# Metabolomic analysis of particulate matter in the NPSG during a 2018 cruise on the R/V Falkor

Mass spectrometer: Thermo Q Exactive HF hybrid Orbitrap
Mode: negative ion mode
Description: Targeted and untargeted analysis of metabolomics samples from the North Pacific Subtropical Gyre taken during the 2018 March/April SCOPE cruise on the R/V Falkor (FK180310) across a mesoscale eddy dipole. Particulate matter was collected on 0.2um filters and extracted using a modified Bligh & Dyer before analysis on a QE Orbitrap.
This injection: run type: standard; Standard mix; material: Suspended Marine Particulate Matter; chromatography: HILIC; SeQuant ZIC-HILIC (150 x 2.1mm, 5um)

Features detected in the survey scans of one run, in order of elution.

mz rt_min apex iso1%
293.176 9.71 9.8e4 -
404.058 9.72 3.2e5 -
60.947 9.74 2.3e5 -
61.036 9.74 2.1e5 -
80.011 9.74 1.1e5 -
256.947 9.78 1.5e5 -
123.901 9.78 1.4e5 -
157.015 9.80 1.2e5 -
312.897 9.80 1.0e5 -
310.898 9.80 9.8e4 -
415.042 9.81 2.4e5 -
150.959 9.81 1.0e5 -
66.009 9.83 2.3e5 -
149.046 9.83 1.3e5 -
61.005 9.83 1.3e5 -
256.237 9.83 9.9e4 -
146.071 9.84 1.7e5 -
157.086 9.84 1.1e5 -
96.976 9.84 9.6e4 -
131.035 9.86 3.8e5 -
143.070 9.86 2.7e5 -
133.051 9.86 2.5e5 -
147.067 9.86 2.1e5 -
121.040 9.86 2.0e5 -
162.067 9.86 1.9e5 -
119.024 9.86 1.4e5 -
198.078 9.86 1.3e5 -
415.541 9.87 1.1e5 -
273.135 9.87 1.0e5 -
118.050 9.89 2.5e5 -
158.030 9.89 1.1e5 -
275.114 9.89 9.2e4 -
156.000 9.90 4.6e5 -
89.023 9.92 2.5e5 -
243.124 9.92 1.2e5 -
311.898 9.92 1.0e5 -
312.397 9.93 1.1e5 -
255.923 9.93 9.2e4 -
250.093 9.95 2.4e5 -
117.091 9.95 7.8e4 -
60.967 9.96 4.0e5 -
60.957 9.96 3.1e5 -
156.942 9.98 8.9e4 -
61.027 9.99 2.6e5 -
111.055 10.01 1.9e5 -
852.145 10.01 1.7e5 -
226.054 10.01 9.2e4 -
149.962 10.01 8.7e4 -
61.017 10.02 5.2e5 -
255.032 10.02 2.1e5 -
227.290 10.02 1.9e5 -
249.098 10.02 1.1e5 -
60.974 10.04 1.5e5 -
213.073 10.04 1.2e5 -
228.081 10.05 2.8e5 -
61.010 10.05 1.7e5 -
193.973 10.05 1.3e5 -
394.036 10.05 1.1e5 -
130.061 10.07 2.3e5 -
170.041 10.07 1.6e5 -
60.974 10.07 1.2e5 -
171.102 10.07 1.1e5 -
141.001 10.07 1.0e5 -
284.268 10.07 9.7e4 -
88.039 10.08 6.1e5 -
311.898 10.08 1.1e5 -
208.988 10.08 1.1e5 -
97.065 10.08 9.6e4 -
245.103 10.08 8.7e4 -
125.017 10.10 7.1e5 -
130.050 10.10 7.1e5 -
237.124 10.10 1.2e5 -
415.539 10.10 1.0e5 -
150.959 10.10 9.9e4 -
98.006 10.11 3.7e5 -
131.035 10.14 7.1e5 -
130.040 10.14 6.8e5 -
120.056 10.14 6.2e5 -
148.051 10.14 6.1e5 -
80.964 10.14 5.8e5 -
118.040 10.14 5.8e5 -
171.067 10.14 5.6e5 -
134.035 10.14 5.6e5 -
121.051 10.14 5.2e5 -
157.051 10.14 5.1e5 -
105.045 10.14 5.1e5 -
123.055 10.14 4.5e5 -
175.061 10.14 4.4e5 -
92.024 10.14 3.7e5 -
144.056 10.14 3.5e5 -
147.067 10.14 3.1e5 -
187.061 10.14 3.0e5 -
189.077 10.14 3.0e5 -
90.009 10.14 2.9e5 -
162.067 10.14 2.7e5 -
186.078 10.14 2.6e5 -
202.073 10.14 2.5e5 -
198.078 10.14 2.1e5 -
160.051 10.14 2.0e5 -
138.066 10.14 1.9e5 -
146.071 10.14 1.9e5 -
93.008 10.14 1.8e5 -
217.108 10.14 1.5e5 -
137.035 10.14 1.4e5 -
108.019 10.14 1.4e5 -
146.035 10.14 1.2e5 -
425.569 10.16 2.7e5 -
60.947 10.16 2.2e5 -
124.051 10.16 2.1e5 -
382.550 10.16 1.5e5 -
249.098 10.16 1.2e5 -
435.546 10.17 1.4e5 -
198.956 10.17 9.0e4 -
205.062 10.17 8.2e4 -
163.062 10.19 3.8e5 -
65.013 10.19 3.0e5 -
65.997 10.19 2.4e5 -
134.071 10.19 1.2e5 -
233.191 10.19 1.0e5 -
101.023 10.20 1.0e5 -
217.072 10.20 8.1e4 -
171.138 10.22 1.6e5 -
203.056 10.22 1.0e5 -
830.089 10.22 1.0e5 -
171.006 10.23 6.9e5 -
76.969 10.23 3.6e5 -
237.002 10.23 1.9e5 -
61.004 10.23 1.9e5 -
256.236 10.23 1.1e5 -
318.096 10.25 6.4e5 -
60.967 10.25 5.5e5 -
110.035 10.25 2.1e5 -
194.042 10.25 1.0e5 -
156.942 10.25 8.4e4 -
155.071 10.25 8.3e4 -
256.096 10.26 2.3e5 -
60.980 10.26 1.9e5 -
75.008 10.26 1.8e5 -
197.022 10.28 1.9e5 -
243.124 10.28 1.4e5 -
213.149 10.28 1.3e5 -
191.056 10.28 1.3e5 -
157.000 10.28 1.0e5 -
171.102 10.31 8.5e4 -
226.054 10.31 8.3e4 -
61.017 10.32 4.3e5 -
61.010 10.34 1.7e5 -
157.015 10.34 1.3e5 -
60.869 10.35 5.8e5 -
96.976 10.35 1.0e5 -
123.901 10.37 1.6e5 -
102.055 10.37 8.5e4 -
61.009 10.38 1.3e5 -
105.959 10.38 1.2e5 -
117.018 10.40 1.6e5 -
101.023 10.40 1.1e5 -
273.135 10.40 9.7e4 -
196.025 10.41 1.2e5 -
149.962 10.41 9.9e4 -
61.017 10.44 6.8e5 -
117.003 10.44 1.4e5 -
158.030 10.44 1.2e5 -
138.019 10.44 9.6e4 -
87.008 10.46 2.2e5 -
237.124 10.46 9.6e4 -
221.066 10.47 1.3e5 -
165.019 10.49 2.5e5 -
289.124 10.49 2.5e5 -
310.090 10.49 2.4e5 -
227.285 10.49 1.9e5 -
143.555 10.49 1.7e5 -
560.876 10.49 1.4e5 -
256.237 10.49 1.1e5 -
118.040 10.50 6.7e5 -
130.040 10.50 6.7e5 -
171.067 10.50 5.8e5 -
60.967 10.50 5.5e5 -
131.035 10.50 5.5e5 -
148.051 10.50 5.4e5 -
120.056 10.50 5.2e5 -
121.051 10.50 5.1e5 -
134.035 10.50 4.6e5 -
163.062 10.50 4.0e5 -
150.066 10.50 3.9e5 -
133.051 10.50 3.6e5 -
118.050 10.50 2.7e5 -
82.040 10.50 2.5e5 -
90.009 10.50 2.4e5 -
198.078 10.50 1.9e5 -
149.046 10.50 1.9e5 -
160.051 10.50 1.8e5 -
144.056 10.50 1.7e5 -
61.005 10.50 1.3e5 -
256.947 10.52 1.6e5 -
191.975 10.53 3.7e5 -
60.974 10.53 1.4e5 -
231.087 10.53 1.4e5 -
117.018 10.53 1.1e5 -
82.029 10.55 6.4e5 -
81.045 10.55 4.0e5 -
